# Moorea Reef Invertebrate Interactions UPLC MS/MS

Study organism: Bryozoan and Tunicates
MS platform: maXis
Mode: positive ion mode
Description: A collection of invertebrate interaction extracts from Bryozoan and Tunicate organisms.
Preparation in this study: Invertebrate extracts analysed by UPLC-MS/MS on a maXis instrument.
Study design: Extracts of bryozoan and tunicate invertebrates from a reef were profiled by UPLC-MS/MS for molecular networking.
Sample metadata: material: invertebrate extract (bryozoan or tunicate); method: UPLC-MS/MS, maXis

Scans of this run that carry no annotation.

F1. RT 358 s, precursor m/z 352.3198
Abundant, above 25% of base peak: 106.0861,242.1782,336.3261
Less abundant, 5-25%: 78.0003,102.0908,120.1399,130.9935,141.8305,155.0659,192.9586,214.9968,222.9015,223.0649,230.9277,244.2254,250.9382,268.2925,277.0847,280.2589,290.8998,292.3093,294.9140,302.0743,306.2924,311.9154,331.8823,343.1841,348.8522

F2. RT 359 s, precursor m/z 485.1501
Abundant, above 25% of base peak: 104.1062,154.0644,181.1193,184.0722,186.1784,221.0764,257.2472,278.8853,313.2806,347.1723,445.2354,465.2834,482.3361,482.3503,483.3325,485.1460
Less abundant, 5-25%: 99.0827,119.0892,125.0973,161.0064,203.1833,232.9937,259.1648,287.1937,323.1250,395.1871,398.4201,407.0175

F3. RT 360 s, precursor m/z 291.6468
Abundant, above 25% of base peak: 98.9717,109.0960,112.9900,119.0762,128.0352,134.0547,136.9301,154.9420,162.9480,164.1129,170.0229,184.0741,184.1027,210.9650,211.9773,212.0874,227.1980,232.9299,234.0301,239.0744,240.1009,244.0202,247.1121,249.1845,254.9428,261.9162,270.0677,272.1177

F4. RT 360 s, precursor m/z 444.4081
Abundant, above 25% of base peak: 338.3401,380.3516,382.3677,383.3663,441.3760,444.4059
Less abundant, 5-25%: 97.0991,100.0532,125.0038,132.0999,154.0249,154.1335,174.9388,185.0593,197.0358,201.0569,213.9714,214.9297,268.1427,281.1452,337.3360,360.9053,361.1358,384.3808,384.4120,411.4272,424.3811,442.3888

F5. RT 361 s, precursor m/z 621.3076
Abundant, above 25% of base peak: 119.0845,131.0882,149.1299,155.0078,169.0864,173.0193,269.2242,361.2745,362.2739
Less abundant, 5-25%: 80.9523,97.0775,117.0691,123.1119,135.1137,153.0907,190.1662,191.1807,192.0892,201.1653,218.8899,228.0832,249.1484,259.9209,261.0432,288.2359,450.2237,450.8316,498.7625

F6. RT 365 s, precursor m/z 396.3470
Abundant, above 25% of base peak: 336.3249,338.3394,396.3430
Less abundant, 5-25%: 97.1030,102.0900,103.0960,105.0683,121.0704,132.0268,136.0744,138.1431,147.0445,150.1117,165.0548,208.0975,240.9757,259.1681,296.2844,302.0985,303.0741,337.3299,345.9051,367.2037,371.9041,377.8949,379.3825,380.3567,382.3743

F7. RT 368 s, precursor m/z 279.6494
Abundant, above 25% of base peak: 48.0536,98.9976,104.1076,112.9878,115.9863,122.0439,123.1207,125.0015,129.0476,139.0257,149.0230,154.9394,162.1288,162.9508,163.1485,179.0400,179.0986,180.9506,184.0716,204.8707,225.1191,240.0963,258.0420
Less abundant, 5-25%: 118.9220,130.9994,158.1096,193.9655,243.9673

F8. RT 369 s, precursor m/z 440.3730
Abundant, above 25% of base peak: 266.2812,440.3699
Less abundant, 5-25%: 98.1131,112.1080,142.0509,146.1171,180.0956,201.0710,240.2630,267.2859,268.1525,284.3047,304.1416,318.3235,323.9765,337.3324,338.3390,342.2379,348.1764,350.1871,364.2625,380.3541,381.3603,382.3692
Low abundance, below 5%: 158.8408,278.9035,294.2406,330.8142

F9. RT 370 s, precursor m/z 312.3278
Abundant, above 25% of base peak: 310.3110,312.3269
Less abundant, 5-25%: 146.1070,170.0100,173.0159,174.1899,179.0269,184.0748,199.0567,199.9444,223.1213,229.8228,230.0973,237.0980,240.0897,240.2691,241.0992,246.9433,258.2766,268.3056,296.3015,296.9078,297.2918,298.1841,298.3077,307.0587,310.1299,310.2560

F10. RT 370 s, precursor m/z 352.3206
Abundant, above 25% of base peak: 105.1091,106.0861,109.1085,128.8377,138.9836,139.0376,149.1009,159.1167,160.0866,166.0500,180.9535,186.1948,209.1318,217.2014,228.0053,230.9308,243.1295,245.0844,258.8736,265.9261,268.9120,293.2930,311.1852,319.9510,334.3133,336.3229,338.3393,342.9006

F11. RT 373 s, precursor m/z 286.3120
Abundant, above 25% of base peak: 112.9906,136.9309,172.9564,192.9601,268.2977,286.3109
Less abundant, 5-25%: 49.9863,98.0717,105.0663,110.9736,114.0920,118.9188,121.0134,137.0139,138.9179,139.0351,140.9531,157.1707,172.0153,177.9559,184.1216,199.9736,206.0425,214.9944,216.9442,222.9935,233.9053,234.9411

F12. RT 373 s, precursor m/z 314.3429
Abundant, above 25% of base peak: 240.2734,258.2753,314.3440
Less abundant, 5-25%: 104.1042,105.0683,118.9243,131.0163,133.1030,140.9250,155.0933,158.9561,184.0865,192.8867,198.9332,202.2176,202.2431,203.2166,210.9680,227.8010,241.2783,246.9902,250.7396,255.2287,256.1191,258.8991,259.2805,276.9091,288.9186
